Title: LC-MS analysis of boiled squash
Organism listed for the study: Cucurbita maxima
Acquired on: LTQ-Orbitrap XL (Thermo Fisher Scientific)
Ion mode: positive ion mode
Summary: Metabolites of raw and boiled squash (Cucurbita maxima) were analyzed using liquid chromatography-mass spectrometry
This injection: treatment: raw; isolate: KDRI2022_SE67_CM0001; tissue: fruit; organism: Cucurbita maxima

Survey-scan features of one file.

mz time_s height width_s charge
638.172 614 3.3e6 6 1
331.088 614 2.1e6 8 1
291.130 614 1.4e6 6 1
576.207 614 1.4e6 6 1
418.174 614 1.3e6 6 -
104.053 614 1.3e6 6 -
612.193 614 1.1e6 5 -
309.089 614 1.0e6 6 -
664.116 614 9.5e5 8 1
344.134 616 5.3e6 6 1
613.177 616 8.6e5 6 -
182.081 616 8.4e5 6 1
651.218 616 7.3e5 5 -
306.093 617 2.1e6 8 1
536.161 617 1.1e6 6 1
175.024 617 8.1e5 5 -
162.076 617 8.0e5 5 -
190.119 620 2.9e6 8 1
162.076 622 6.0e6 6 -
116.071 625 7.8e5 8 -
175.024 627 3.5e6 11 -
207.134 627 2.2e6 8 -
116.071 630 9.6e5 8 -
278.123 636 7.6e5 9 1
409.019 638 2.6e6 29 1
195.088 638 8.7e5 68 -
210.061 639 1.0e7 27 1
193.034 639 3.3e6 29 1
314.144 639 1.1e6 14 1
238.092 639 1.1e6 27 1
230.990 639 1.1e6 29 1
215.016 639 9.9e5 29 1
175.024 641 2.9e6 13 1
116.071 644 1.5e6 13 1
162.076 646 2.2e7 24 1
207.134 646 3.4e6 14 1
116.071 646 1.5e6 8 1
162.076 651 1.7e7 6 1
239.112 652 9.4e5 11 1
256.139 652 8.8e5 13 1
256.129 652 8.5e5 11 1
130.050 654 2.5e6 5 1
171.149 654 9.1e5 93 -
284.170 655 7.9e5 13 -
130.050 662 1.3e7 6 1
130.050 665 1.5e7 7 1
130.050 670 1.1e7 6 -
130.050 679 1.9e7 11 1
130.050 683 2.1e7 11 1
259.092 683 3.9e6 11 1
131.053 684 1.2e6 16 1
130.050 686 1.9e7 6 1
332.134 692 4.1e6 10 1
226.128 695 7.6e5 11 1
307.083 705 1.0e7 10 2
613.159 705 2.0e6 10 1
308.081 705 8.9e5 10 2
158.003 708 7.6e5 10 -
171.149 711 7.7e5 15 -
195.088 715 8.1e5 45 -
158.003 716 8.7e5 65 1
171.149 723 9.3e5 15 -
204.134 725 2.4e6 7 1
195.088 725 9.1e5 118 -
229.155 730 1.3e6 39 1
171.149 730 9.2e5 76 -
208.064 731 8.5e5 8 1
176.055 733 9.2e5 13 -
304.139 734 4.7e6 10 1
176.055 738 1.3e6 6 1
132.102 742 1.7e7 5 1
132.102 750 1.2e8 10 1
182.081 750 5.2e6 4 -
132.102 753 1.5e8 10 1
183.084 753 2.3e6 6 -
165.055 756 1.9e6 9 1
132.105 756 1.2e6 9 1
390.187 756 1.1e6 10 1
176.092 757 1.3e6 6 -
415.171 757 8.7e5 6 1
241.155 760 1.5e6 37 1
182.081 763 6.4e7 9 1
165.055 763 4.6e6 9 1
136.076 763 1.6e6 9 1
440.166 765 6.4e6 10 1
176.092 765 3.0e6 7 1
357.165 765 9.5e5 10 1
268.104 766 1.5e6 7 1
176.092 768 3.9e6 4 1
221.149 768 9.6e5 9 1
132.102 769 1.4e7 6 -
259.092 769 1.1e7 15 1
517.177 769 1.1e6 10 1
304.150 769 9.0e5 13 1
674.226 773 2.1e6 10 1
390.187 775 1.6e6 10 1
133.105 778 8.8e6 6 1
132.102 779 1.7e8 6 1
133.105 779 1.1e7 6 1
416.141 780 8.1e7 10 1
831.275 780 7.6e6 6 1
382.207 780 1.3e6 10 1
132.102 782 1.6e8 10 1
384.223 782 2.2e7 10 1
133.105 782 1.1e7 9 1
505.249 783 2.1e6 6 1
275.110 783 1.9e6 10 1
291.084 783 1.1e6 10 1
284.099 788 2.6e6 8 1
358.171 789 1.5e6 8 1
400.146 793 3.4e6 6 1
258.145 794 9.0e5 8 1
253.128 796 1.7e7 8 1
505.249 797 9.1e6 8 1
298.186 797 8.9e6 9 1
275.110 797 2.8e6 8 1
163.060 797 1.4e6 9 1
145.050 797 1.2e6 19 1
291.084 797 1.0e6 9 1
132.102 799 3.6e6 23 -
270.155 807 1.1e7 8 1
505.249 807 6.7e6 8 1
529.207 807 1.2e6 8 1
237.087 808 8.5e5 7 1
348.129 814 9.6e5 9 1
158.003 815 7.5e5 12 -
132.102 819 2.0e6 7 -
372.186 820 1.4e6 7 1
385.170 820 1.2e6 8 1
430.228 820 9.8e5 8 1
474.160 829 4.5e6 9 1
439.123 829 2.7e6 9 1
457.134 829 1.7e6 9 1
421.113 829 1.1e6 9 1
502.192 829 1.1e6 9 1
171.149 829 8.2e5 17 -
298.114 832 9.3e5 7 1
107.049 836 2.4e6 7 1
304.139 836 1.5e6 8 1
132.102 836 1.5e6 31 -
158.003 841 9.0e5 17 -
358.171 843 1.2e6 9 1
171.149 848 7.3e5 14 -
399.186 850 2.2e6 8 1
237.133 850 8.3e5 8 1
430.171 853 4.1e6 8 1
395.133 853 3.4e6 8 1
458.202 853 7.4e5 8 1
253.118 854 3.2e6 8 1
132.102 856 1.3e6 11 -
372.186 863 5.2e6 8 1
400.217 863 3.3e6 8 1
195.088 866 8.6e5 35 -
210.076 872 1.6e7 8 1
367.150 874 8.4e5 8 1
195.088 877 8.4e5 51 -
132.102 882 1.1e6 43 -
158.003 882 1.0e6 9 -
158.003 886 1.1e6 22 -
132.102 886 1.0e6 12 -
382.170 891 5.2e6 8 1
427.228 891 9.6e5 6 1
220.118 891 9.5e5 6 1
166.086 894 2.0e7 5 1
120.081 894 1.7e6 5 -
166.086 898 1.5e8 7 1
120.081 898 1.1e7 7 1
120.081 900 1.1e7 6 1
166.086 904 2.9e7 8 -
171.149 909 7.8e5 40 -
132.102 917 1.1e6 16 -
464.176 922 7.7e5 8 1
220.118 923 1.5e7 8 1
158.003 928 1.2e6 22 -
428.141 931 3.5e6 8 1
158.003 933 1.2e6 7 -
132.102 938 7.9e5 19 -
171.149 941 8.0e5 19 -
158.003 947 1.3e6 16 -
267.134 948 1.4e6 8 1
171.149 948 7.7e5 17 -
132.102 950 7.4e5 9 -
158.003 969 1.3e6 29 -
171.149 969 7.7e5 11 -
171.149 978 7.8e5 7 -
195.088 980 7.9e5 107 -
474.173 983 3.4e6 8 1
370.171 983 2.3e6 8 1
398.202 983 1.5e6 8 1
335.134 983 1.4e6 8 1
171.149 984 7.8e5 15 -
386.202 989 3.4e6 8 1
414.233 989 1.7e6 8 1
413.141 1000 1.0e6 9 1
379.139 1001 8.9e5 9 1
414.176 1001 8.6e5 9 1
448.194 1008 1.5e6 9 1
158.003 1012 1.2e6 7 -
386.202 1020 7.4e5 8 1
133.065 1024 1.8e6 5 1
158.003 1029 1.3e6 22 -
171.149 1030 7.4e5 13 -
205.097 1041 6.5e7 8 1
188.070 1041 1.1e7 8 1
649.297 1041 4.8e6 6 1
265.143 1041 1.7e6 9 1
409.187 1041 1.5e6 8 1
420.186 1046 1.3e7 8 1
107.049 1046 3.5e6 6 1
425.142 1046 8.6e5 9 1
448.217 1048 2.4e6 8 1
171.149 1049 8.3e5 17 -
403.196 1052 4.2e6 8 1
448.254 1052 7.3e5 8 1
223.133 1054 1.1e6 8 1
158.003 1057 1.3e6 15 -
171.149 1063 8.4e5 15 -
204.087 1064 1.0e6 9 1
342.176 1069 2.5e6 10 1
370.207 1069 9.9e5 8 1
163.096 1069 9.3e5 8 1
367.211 1071 7.9e5 8 1
375.144 1073 1.6e6 8 1
393.154 1073 1.4e6 8 1
821.323 1073 1.0e6 7 1
398.202 1076 1.5e6 15 -
456.172 1076 7.8e5 7 1
171.149 1078 8.2e5 65 -
195.088 1078 7.9e5 119 -
562.286 1085 7.7e5 9 1
674.302 1087 1.2e6 9 1
398.202 1088 9.7e5 10 1
548.306 1090 2.6e6 9 1
351.216 1090 2.2e6 9 1
312.165 1090 1.7e6 7 1
420.186 1114 6.2e6 8 1
448.217 1114 2.0e6 8 1
158.003 1121 1.1e6 10 -
158.003 1122 1.1e6 17 -
133.065 1127 1.7e6 7 1
261.087 1132 1.8e6 9 1
158.003 1132 1.1e6 14 -
355.171 1150 1.1e6 9 1
548.306 1150 8.0e5 9 1
434.202 1158 1.1e7 8 1
462.233 1158 2.1e6 10 1
400.217 1160 2.9e6 8 1
630.297 1167 8.3e5 9 1
691.317 1170 7.8e5 7 1
158.003 1172 8.2e5 12 -
692.349 1182 1.4e6 6 1
400.217 1182 1.3e6 8 1
778.331 1184 8.4e6 8 1
387.201 1187 1.2e7 8 1
432.259 1187 4.2e6 8 1
207.138 1187 2.9e6 8 1
225.148 1187 1.2e6 8 1
369.191 1188 1.1e6 8 1
102.128 1200 1.0e6 18 -
662.302 1204 1.6e6 7 1
102.128 1204 1.1e6 7 -
575.233 1207 1.2e6 8 1
822.339 1210 1.2e6 8 1
102.128 1213 1.2e6 15 -
102.128 1222 1.1e6 8 1
412.217 1230 6.1e6 8 1
440.249 1230 2.2e6 8 1
741.224 1240 2.4e6 8 1
771.234 1246 8.0e6 8 1
546.291 1248 1.5e6 8 1
690.297 1256 1.7e6 9 1
383.206 1266 7.4e6 8 1
428.264 1266 1.9e6 10 1
400.233 1266 1.0e6 8 1
408.223 1268 8.0e5 8 1
387.201 1269 2.1e6 8 1
432.259 1269 9.2e5 7 1
708.344 1278 1.1e6 9 1
102.128 1278 8.2e5 12 -
422.202 1283 3.7e6 7 1
473.202 1283 1.6e6 8 1
450.233 1283 1.2e6 7 1
518.259 1283 8.0e5 8 1
102.128 1290 8.2e5 10 -
470.220 1293 2.2e6 7 1
385.185 1297 3.7e6 9 1
223.133 1297 2.0e6 9 1
430.243 1297 1.8e6 9 1
410.202 1304 1.2e6 12 1
233.186 1307 8.1e5 10 1
538.228 1307 7.4e5 9 1
667.297 1309 1.1e6 9 1
486.208 1311 1.4e6 9 1
469.181 1312 1.1e6 9 1
692.349 1318 4.6e6 10 1
720.380 1318 1.5e6 10 1
675.322 1319 1.3e6 10 1
657.312 1319 8.4e5 10 1
443.170 1319 7.9e5 9 1
530.296 1321 2.4e6 8 1
513.269 1321 1.3e6 8 1
351.216 1321 1.1e6 8 1
667.297 1326 1.0e6 7 1
544.275 1329 2.4e6 9 1
406.243 1336 7.1e6 8 1
209.154 1336 4.2e6 8 1
434.275 1336 3.1e6 10 1
432.186 1352 1.0e7 8 1
460.217 1352 4.3e6 10 1
397.149 1352 2.5e6 8 1
307.102 1352 9.1e5 8 1
689.279 1356 1.1e6 10 1
667.297 1357 1.0e7 10 1
712.355 1357 3.6e6 11 1
404.228 1362 1.4e6 8 1
432.259 1362 1.3e6 8 1
625.176 1364 1.5e6 8 1
564.229 1367 9.0e5 9 1
472.254 1371 1.9e6 8 1
444.223 1371 9.3e5 6 1
371.206 1383 1.6e6 10 1
416.264 1383 8.6e5 15 1
667.297 1390 1.0e6 10 1
412.218 1399 9.9e5 10 1
448.217 1400 4.5e6 8 1
476.249 1400 1.5e6 8 1
269.138 1400 1.2e6 8 1
251.128 1400 1.1e6 8 1
233.117 1400 1.1e6 8 1
431.191 1400 8.4e5 8 1
667.297 1409 1.1e6 9 1
450.233 1419 8.4e5 7 1
492.244 1426 5.5e6 8 1
520.275 1426 2.7e6 8 1
209.154 1426 2.4e6 10 1
665.282 1429 3.1e6 8 1
388.160 1437 1.0e6 10 1
446.202 1444 4.5e6 8 1
474.233 1444 2.3e6 8 1
411.165 1444 7.9e5 10 1
679.297 1445 8.2e5 8 1
144.982 1449 7.4e5 18 -
667.297 1455 1.1e6 10 1
712.355 1455 7.8e5 8 1
457.207 1471 3.1e6 10 1
502.264 1471 9.1e5 15 1
440.249 1476 3.2e6 8 1
468.280 1476 1.5e6 8 1
679.297 1490 6.2e6 8 1
724.355 1490 1.5e6 9 1
158.003 1510 7.8e5 45 -
1146.754 1519 1.1e6 811 -
442.264 1520 1.0e6 9 1
478.228 1534 8.2e5 9 1
598.286 1543 1.7e6 8 1
677.282 1546 1.3e6 9 1
158.003 1561 7.7e5 48 -
144.982 1563 8.4e5 7 -
163.133 1567 7.6e5 12 1
144.982 1568 8.9e5 7 -
674.302 1577 2.6e6 9 1
702.333 1577 1.0e6 9 1
144.982 1594 9.5e5 17 -
158.003 1599 7.8e5 20 -
252.217 1612 5.0e6 13 1
207.159 1612 9.5e5 13 1
158.003 1617 7.4e5 16 -
144.982 1619 8.9e5 13 -
158.003 1627 7.5e5 12 -
1147.757 1639 7.3e5 811 -
158.003 1641 8.1e5 12 -
144.982 1648 8.6e5 10 -
158.003 1650 7.4e5 26 -
144.982 1778 9.0e5 19 -
144.982 1799 9.3e5 16 -
144.982 1809 8.6e5 7 -
144.982 1835 9.0e5 32 -
144.982 1856 8.1e5 10 -
144.982 1914 9.1e5 35 -
144.982 1949 9.1e5 7 -
144.982 1968 9.4e5 23 -
540.612 1986 8.5e5 296 -
540.946 1996 7.6e5 295 1
144.982 2013 8.6e5 10 -
316.284 2018 2.8e6 10 1
144.982 2039 9.1e5 15 -
144.982 2049 1.0e6 20 -
269.080 2069 9.1e7 12 1
291.063 2069 2.4e6 13 1
559.136 2069 2.0e6 12 1
877.354 2069 1.4e6 13 1
537.154 2069 1.2e6 9 1
314.138 2069 1.0e6 12 1
318.300 2089 7.3e5 8 1
144.982 2094 9.7e5 27 -
144.982 2108 9.2e5 20 -
144.982 2115 9.6e5 8 -
144.982 2143 1.0e6 13 -
144.982 2164 8.2e5 10 -
144.982 2169 1.0e6 11 -
